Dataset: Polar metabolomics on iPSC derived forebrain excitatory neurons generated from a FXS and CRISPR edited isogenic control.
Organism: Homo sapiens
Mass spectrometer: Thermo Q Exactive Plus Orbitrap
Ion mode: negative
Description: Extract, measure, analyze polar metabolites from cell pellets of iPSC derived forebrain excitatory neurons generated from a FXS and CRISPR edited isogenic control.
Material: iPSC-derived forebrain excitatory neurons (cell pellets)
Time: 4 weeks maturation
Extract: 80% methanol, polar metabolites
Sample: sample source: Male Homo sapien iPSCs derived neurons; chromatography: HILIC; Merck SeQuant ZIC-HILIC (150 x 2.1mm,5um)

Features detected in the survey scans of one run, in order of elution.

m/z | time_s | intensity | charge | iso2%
443.017 | 629 | 1.4e5 | 1 | 15
325.065 | 629 | 1.1e5 | 1 | -
241.083 | 629 | 7.9e4 | - | -
108.038 | 629 | 6.7e4 | - | -
252.952 | 629 | 6.5e4 | - | -
135.019 | 629 | 4.5e4 | - | -
129.038 | 629 | 4.4e4 | - | -
158.126 | 629 | 3.8e4 | - | -
185.046 | 629 | 3.7e4 | - | -
244.046 | 629 | 3.6e4 | - | -
316.044 | 629 | 3.5e4 | - | -
115.029 | 629 | 3.3e4 | - | -
306.091 | 629 | 3.4e4 | - | -
75.007 | 630 | 1.9e5 | - | -
200.057 | 630 | 8.2e4 | - | -
147.030 | 630 | 6.5e4 | - | -
643.291 | 630 | 4.5e4 | - | -
94.971 | 630 | 4.1e4 | - | -
117.055 | 630 | 3.8e4 | - | -
403.009 | 630 | 3.4e4 | - | -
489.077 | 631 | 7.8e4 | 1 | -
90.932 | 632 | 4.0e4 | - | -
147.055 | 632 | 3.4e4 | - | -
241.002 | 632 | 3.3e4 | - | -
184.985 | 633 | 2.3e5 | - | -
422.070 | 633 | 1.2e5 | - | -
102.018 | 633 | 4.3e4 | - | -
219.562 | 633 | 4.0e4 | - | -
118.997 | 633 | 3.7e4 | - | -
162.078 | 633 | 3.5e4 | - | -
440.133 | 635 | 6.8e4 | - | -
209.030 | 636 | 1.2e5 | - | -
74.992 | 636 | 7.1e4 | - | -
412.870 | 637 | 1.1e5 | - | -
149.008 | 638 | 2.3e5 | - | -
271.057 | 638 | 1.8e5 | 1 | -
352.089 | 638 | 4.7e4 | 1 | -
387.045 | 638 | 4.2e4 | - | -
132.029 | 638 | 3.4e4 | - | -
554.824 | 638 | 3.3e4 | - | -
434.865 | 639 | 1.0e5 | - | -
96.965 | 639 | 7.1e4 | - | -
98.035 | 639 | 4.6e4 | - | -
356.862 | 639 | 4.5e4 | - | -
199.969 | 639 | 3.9e4 | - | -
187.098 | 639 | 3.4e4 | - | -
246.099 | 639 | 3.4e4 | - | -
227.068 | 639 | 3.3e4 | - | -
409.146 | 639 | 3.3e4 | - | -
259.013 | 641 | 8.7e4 | - | -
139.006 | 641 | 7.4e4 | - | -
135.049 | 641 | 3.8e4 | - | -
336.888 | 642 | 1.4e5 | - | -
454.839 | 642 | 3.8e4 | - | -
81.044 | 644 | 2.6e5 | - | -
172.051 | 644 | 5.6e4 | - | -
217.073 | 644 | 5.5e4 | - | -
170.046 | 644 | 5.4e4 | - | -
151.062 | 644 | 5.2e4 | - | -
176.082 | 644 | 4.8e4 | - | -
267.100 | 644 | 4.3e4 | - | -
167.057 | 644 | 4.2e4 | - | -
180.077 | 644 | 3.8e4 | - | -
126.030 | 644 | 3.5e4 | - | -
172.070 | 644 | 3.4e4 | - | -
170.976 | 644 | 3.4e4 | - | -
119.043 | 644 | 3.2e4 | - | -
338.067 | 645 | 2.0e5 | 1 | 4
135.030 | 645 | 6.1e4 | - | -
205.073 | 645 | 5.9e4 | - | -
203.057 | 645 | 5.5e4 | - | -
215.093 | 645 | 4.1e4 | - | -
330.871 | 645 | 4.0e4 | - | -
115.050 | 645 | 3.4e4 | - | -
423.162 | 645 | 3.4e4 | - | -
197.083 | 645 | 3.4e4 | - | -
322.078 | 647 | 2.3e5 | 1 | -
188.093 | 647 | 3.9e4 | - | -
254.980 | 647 | 3.4e4 | - | -
200.173 | 647 | 3.3e4 | - | -
352.968 | 648 | 1.8e5 | 1 | -
205.035 | 648 | 4.7e4 | - | -
314.881 | 648 | 4.5e4 | - | -
450.829 | 648 | 3.8e4 | - | -
91.039 | 648 | 3.3e4 | - | -
236.023 | 648 | 3.3e4 | - | -
332.969 | 648 | 1.1e5 | - | -
510.990 | 649 | 2.5e5 | 1 | 6
117.020 | 649 | 8.4e4 | - | -
188.057 | 649 | 7.8e4 | - | -
226.073 | 649 | 7.2e4 | - | -
169.051 | 649 | 6.6e4 | - | -
155.035 | 649 | 6.2e4 | - | -
182.046 | 649 | 5.9e4 | - | -
176.057 | 649 | 5.3e4 | - | -
412.935 | 649 | 5.1e4 | - | -
104.024 | 649 | 5.1e4 | - | -
115.029 | 649 | 4.8e4 | - | -
212.057 | 649 | 4.7e4 | - | -
149.035 | 649 | 4.7e4 | - | -
76.003 | 649 | 4.5e4 | - | -
190.062 | 649 | 4.5e4 | - | -
257.115 | 649 | 4.1e4 | - | -
144.019 | 649 | 3.8e4 | - | -
158.054 | 649 | 3.7e4 | - | -
219.088 | 649 | 3.7e4 | - | -
189.041 | 649 | 3.6e4 | - | -
201.089 | 649 | 3.5e4 | - | -
84.019 | 649 | 3.3e4 | - | -
94.003 | 651 | 8.3e4 | - | -
236.980 | 651 | 8.3e4 | 1 | -
165.040 | 651 | 7.6e4 | - | -
456.847 | 651 | 3.7e4 | - | -
238.910 | 651 | 3.6e4 | - | -
79.029 | 651 | 3.4e4 | - | -
422.974 | 652 | 4.7e4 | 1 | -
147.055 | 652 | 4.2e4 | - | -
232.893 | 652 | 3.3e4 | - | -
166.974 | 654 | 1.2e5 | - | -
228.921 | 654 | 6.5e4 | - | -
186.964 | 654 | 5.2e4 | - | -
197.894 | 654 | 3.5e4 | - | -
98.955 | 655 | 1.8e5 | - | -
200.986 | 655 | 5.5e4 | - | -
633.128 | 657 | 1.3e5 | 1 | 10
610.114 | 657 | 5.2e4 | - | -
667.065 | 658 | 2.3e5 | 1 | 53
588.076 | 658 | 4.7e4 | 1 | -
333.029 | 658 | 4.5e4 | - | -
731.101 | 658 | 4.0e4 | - | -
304.061 | 658 | 3.3e4 | - | -
261.073 | 660 | 5.8e4 | - | -
197.082 | 660 | 4.1e4 | - | -
137.046 | 660 | 3.7e4 | - | -
103.002 | 660 | 3.3e4 | - | -
100.003 | 660 | 3.3e4 | - | -
709.116 | 661 | 1.2e5 | - | -
247.057 | 661 | 1.1e5 | 1 | -
306.067 | 661 | 4.2e4 | - | -
229.046 | 661 | 4.9e4 | - | -
98.965 | 663 | 1.2e5 | - | -
195.926 | 666 | 8.8e4 | - | -
172.062 | 667 | 2.3e5 | - | -
90.970 | 667 | 2.0e5 | - | -
75.007 | 667 | 1.9e5 | - | -
146.071 | 667 | 1.8e5 | - | -
97.958 | 667 | 1.8e5 | - | -
216.089 | 667 | 1.8e5 | - | -
254.904 | 667 | 1.6e5 | - | -
183.067 | 667 | 1.3e5 | - | -
117.019 | 667 | 1.3e5 | - | -
225.089 | 667 | 1.3e5 | - | -
213.089 | 667 | 1.3e5 | - | -
482.962 | 667 | 1.3e5 | - | -
214.073 | 667 | 1.3e5 | - | -
147.030 | 667 | 1.3e5 | - | -
228.089 | 667 | 1.2e5 | 1 | -
160.062 | 667 | 1.2e5 | - | -
118.941 | 667 | 1.2e5 | - | -
188.057 | 667 | 1.1e5 | - | -
119.060 | 667 | 1.1e5 | - | -
135.030 | 667 | 1.0e5 | - | -
138.030 | 667 | 1.0e5 | - | -
174.066 | 667 | 1.0e5 | - | -
159.030 | 667 | 1.0e5 | - | -
79.956 | 667 | 9.7e4 | - | -
174.078 | 667 | 9.6e4 | - | -
156.056 | 667 | 9.6e4 | - | -
200.057 | 667 | 9.5e4 | - | -
146.054 | 667 | 9.5e4 | - | -
132.019 | 667 | 9.4e4 | - | -
89.013 | 667 | 9.3e4 | - | -
176.916 | 667 | 8.9e4 | - | -
211.073 | 667 | 8.9e4 | - | -
196.931 | 667 | 8.8e4 | - | -
255.100 | 667 | 8.8e4 | - | -
158.035 | 667 | 8.6e4 | - | -
205.073 | 667 | 8.6e4 | - | -
155.035 | 667 | 8.3e4 | - | -
199.073 | 667 | 8.1e4 | - | -
241.084 | 667 | 7.8e4 | - | -
199.062 | 667 | 7.7e4 | - | -
243.100 | 667 | 7.5e4 | - | -
143.035 | 667 | 7.5e4 | - | -
236.893 | 667 | 7.4e4 | - | -
134.071 | 667 | 7.4e4 | - | -
203.093 | 667 | 7.1e4 | - | -
224.094 | 667 | 7.1e4 | - | -
203.057 | 667 | 7.1e4 | - | -
170.046 | 667 | 7.1e4 | - | -
164.082 | 667 | 7.0e4 | - | -
158.071 | 667 | 7.0e4 | - | -
148.062 | 667 | 6.9e4 | - | -
142.040 | 667 | 6.7e4 | - | -
162.030 | 667 | 6.6e4 | - | -
176.057 | 667 | 6.6e4 | - | -
149.035 | 667 | 6.6e4 | - | -
169.051 | 667 | 6.4e4 | - | -
232.084 | 667 | 6.3e4 | - | -
223.073 | 667 | 5.8e4 | - | -
